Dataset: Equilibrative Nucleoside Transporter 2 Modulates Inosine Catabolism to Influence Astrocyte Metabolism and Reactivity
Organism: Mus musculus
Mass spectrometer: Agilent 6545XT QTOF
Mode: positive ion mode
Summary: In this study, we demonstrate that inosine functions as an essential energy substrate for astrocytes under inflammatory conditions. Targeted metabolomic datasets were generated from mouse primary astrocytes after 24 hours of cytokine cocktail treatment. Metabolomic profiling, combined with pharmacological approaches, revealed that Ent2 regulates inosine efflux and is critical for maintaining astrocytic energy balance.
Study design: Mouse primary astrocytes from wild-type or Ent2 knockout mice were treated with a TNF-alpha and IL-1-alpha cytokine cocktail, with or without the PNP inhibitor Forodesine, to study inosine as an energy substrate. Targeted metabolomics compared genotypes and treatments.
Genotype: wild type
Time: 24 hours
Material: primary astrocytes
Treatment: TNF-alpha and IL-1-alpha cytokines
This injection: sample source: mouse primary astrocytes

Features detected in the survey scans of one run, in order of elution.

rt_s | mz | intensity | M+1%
285 | 420.750 | 5.1e2 | -
285 | 213.207 | 3.5e2 | -
285 | 437.302 | 3.4e2 | -
285 | 156.101 | 9.6e2 | -
285 | 282.838 | 6.5e2 | -
285 | 81.913 | 5.5e2 | -
285 | 109.064 | 3.6e2 | -
285 | 90.110 | 3.1e2 | -
286 | 261.144 | 1.3e3 | -
286 | 140.126 | 4.6e2 | -
287 | 113.060 | 3.1e2 | -
287 | 178.873 | 1.2e3 | -
287 | 436.724 | 4.1e2 | -
287 | 124.086 | 2.9e2 | -
288 | 82.065 | 1.1e3 | -
288 | 111.079 | 3.8e2 | -
288 | 120.065 | 3.4e2 | -
289 | 162.899 | 5.7e2 | -
289 | 165.054 | 3.6e2 | -
289 | 463.316 | 2.8e2 | -
289 | 101.060 | 2.5e2 | -
289 | 121.064 | 2.5e2 | -
289 | 346.046 | 9.9e2 | -
289 | 463.957 | 4.7e2 | -
290 | 308.090 | 7.3e2 | -
290 | 100.112 | 3.6e2 | -
290 | 447.985 | 3.2e2 | -
291 | 196.856 | 3.9e2 | -
293 | 149.023 | 3.3e2 | -
294 | 130.159 | 4.4e2 | -
294 | 91.054 | 3.3e2 | -
295 | 75.091 | 3.8e2 | -
295 | 79.054 | 3.3e2 | -
296 | 99.099 | 5.9e2 | -
296 | 338.805 | 5.7e2 | -
296 | 404.776 | 5.0e2 | -
296 | 82.914 | 4.5e2 | -
296 | 109.101 | 3.9e2 | -
296 | 99.081 | 9.9e2 | -
296 | 73.085 | 8.3e2 | -
296 | 471.101 | 3.2e2 | -
297 | 225.131 | 5.6e2 | -
297 | 314.786 | 3.6e2 | -
297 | 152.070 | 3.1e2 | -
297 | 322.830 | 4.1e2 | -
297 | 165.054 | 3.5e2 | -
299 | 144.927 | 9.6e2 | -
299 | 322.259 | 4.9e2 | -
299 | 266.864 | 2.5e2 | -
299 | 246.181 | 4.6e2 | -
300 | 426.046 | 7.2e2 | -
301 | 386.025 | 7.6e2 | -
301 | 468.092 | 7.1e2 | -
301 | 201.102 | 5.3e2 | -
301 | 370.051 | 4.6e2 | -
301 | 408.007 | 4.1e2 | -
301 | 119.035 | 4.2e2 | -
302 | 423.980 | 3.6e2 | -
302 | 139.050 | 2.6e2 | -
303 | 213.207 | 4.0e2 | -
303 | 90.110 | 3.4e2 | -
304 | 210.196 | 4.2e2 | -
304 | 204.225 | 4.6e2 | -
304 | 152.070 | 3.1e2 | -
305 | 70.065 | 7.7e2 | -
305 | 705.978 | 4.4e2 | -
305 | 109.076 | 3.2e2 | -
305 | 110.096 | 1.2e3 | -
305 | 668.025 | 1.0e3 | -
305 | 630.068 | 9.7e2 | -
305 | 683.998 | 8.2e2 | -
305 | 186.075 | 5.7e2 | -
305 | 139.075 | 2.8e2 | -
305 | 111.044 | 2.7e2 | -
306 | 375.097 | 8.7e2 | -
306 | 81.070 | 5.5e2 | -
306 | 345.129 | 4.0e2 | -
306 | 116.106 | 8.5e2 | -
306 | 258.110 | 6.0e2 | -
306 | 122.081 | 5.3e2 | -
306 | 77.038 | 4.8e2 | -
306 | 333.194 | 4.0e2 | -
306 | 156.076 | 3.7e2 | -
306 | 101.060 | 3.3e2 | -
306 | 399.347 | 3.2e2 | -
306 | 137.097 | 2.8e2 | -
307 | 212.841 | 1.2e3 | -
307 | 124.086 | 4.6e2 | -
307 | 78.984 | 4.5e2 | -
307 | 104.071 | 4.4e2 | -
307 | 437.302 | 4.3e2 | -
307 | 169.085 | 4.0e2 | -
307 | 125.107 | 1.1e3 | -
307 | 320.217 | 8.4e2 | -
307 | 196.868 | 6.8e2 | -
307 | 123.055 | 6.7e2 | -
307 | 261.174 | 5.7e2 | -
307 | 109.101 | 3.8e2 | -
307 | 463.316 | 3.6e2 | -
307 | 429.239 | 3.6e2 | -
308 | 79.054 | 3.8e2 | -
309 | 58.065 | 9.9e2 | -
309 | 75.091 | 3.9e2 | -
309 | 186.196 | 3.3e2 | -
309 | 335.073 | 4.5e2 | -
309 | 82.998 | 3.1e2 | -
310 | 103.955 | 5.7e2 | -
310 | 202.179 | 4.8e2 | -
310 | 404.776 | 3.1e2 | -
311 | 282.838 | 4.4e2 | -
311 | 157.170 | 3.0e2 | -
311 | 144.927 | 9.4e2 | -
311 | 338.805 | 5.1e2 | -
311 | 420.749 | 3.3e2 | -
312 | 162.899 | 5.1e2 | -
312 | 354.778 | 3.9e2 | -
312 | 125.071 | 4.4e2 | -
313 | 325.042 | 3.7e2 | -
313 | 97.028 | 1.1e3 | -
314 | 375.097 | 1.0e3 | -
314 | 184.073 | 7.2e2 | -
314 | 101.060 | 4.3e2 | -
314 | 84.045 | 3.3e2 | -
314 | 174.896 | 3.2e2 | -
314 | 465.332 | 2.7e2 | -
315 | 672.067 | 6.8e2 | -
315 | 490.224 | 5.6e2 | -
315 | 98.000 | 4.9e2 | -
315 | 115.076 | 4.6e2 | -
315 | 87.055 | 4.6e2 | -
315 | 269.944 | 4.3e2 | -
315 | 91.054 | 4.0e2 | -
315 | 109.064 | 3.9e2 | -
315 | 154.059 | 3.1e2 | -
315 | 445.059 | 1.3e3 | -
315 | 461.033 | 1.3e3 | -
315 | 194.032 | 9.6e2 | -
315 | 234.024 | 8.0e2 | -
315 | 634.113 | 7.8e2 | -
315 | 304.161 | 4.4e2 | -
315 | 253.969 | 4.2e2 | -
315 | 465.229 | 3.3e2 | -
316 | 446.133 | 5.8e2 | -
316 | 104.071 | 3.7e2 | -
316 | 251.160 | 3.1e2 | -
316 | 95.060 | 2.7e2 | -
316 | 548.107 | 7.8e2 | -
316 | 170.032 | 5.8e2 | -
316 | 212.851 | 4.4e2 | -
316 | 127.075 | 3.0e2 | -
317 | 196.877 | 5.2e2 | -
317 | 79.054 | 2.8e2 | -
318 | 94.930 | 4.3e2 | -
318 | 298.813 | 3.3e2 | -
318 | 144.927 | 7.3e2 | -
319 | 210.196 | 3.3e2 | -
319 | 109.075 | 3.3e2 | -
319 | 186.197 | 3.2e2 | -
319 | 156.149 | 6.0e2 | -
319 | 362.013 | 5.9e2 | -
319 | 298.096 | 5.9e2 | -
319 | 99.099 | 4.5e2 | -
320 | 324.058 | 1.4e3 | -
320 | 447.066 | 1.2e3 | -
320 | 86.060 | 7.2e2 | -
320 | 346.041 | 5.3e2 | -
320 | 130.159 | 4.3e2 | -
320 | 121.101 | 4.0e2 | -
320 | 408.991 | 1.2e3 | -
320 | 112.051 | 1.0e3 | -
320 | 349.053 | 9.7e2 | -
320 | 424.964 | 9.4e2 | -
320 | 97.028 | 9.2e2 | -
320 | 429.239 | 3.6e2 | -
321 | 371.035 | 1.2e3 | -
321 | 357.123 | 8.2e2 | -
321 | 157.169 | 3.9e2 | -
321 | 213.207 | 3.2e2 | -
321 | 103.086 | 2.6e2 | -
321 | 446.946 | 5.9e2 | -
322 | 138.066 | 6.2e2 | -
322 | 167.107 | 4.6e2 | -
322 | 159.168 | 9.9e2 | -
322 | 153.138 | 5.9e2 | -
322 | 178.873 | 4.4e2 | -
322 | 113.060 | 3.5e2 | -
322 | 79.054 | 3.0e2 | -
323 | 203.150 | 8.0e2 | -
323 | 59.060 | 4.8e2 | -
323 | 109.064 | 3.5e2 | -
323 | 137.096 | 2.9e2 | -
324 | 196.877 | 7.3e2 | -
324 | 84.045 | 3.8e2 | -
324 | 294.854 | 7.3e2 | -
324 | 121.064 | 2.6e2 | -
325 | 251.982 | 4.0e2 | -
325 | 158.922 | 8.2e2 | -
326 | 356.075 | 4.8e2 | -
326 | 142.947 | 4.6e2 | -
326 | 454.815 | 4.2e2 | -
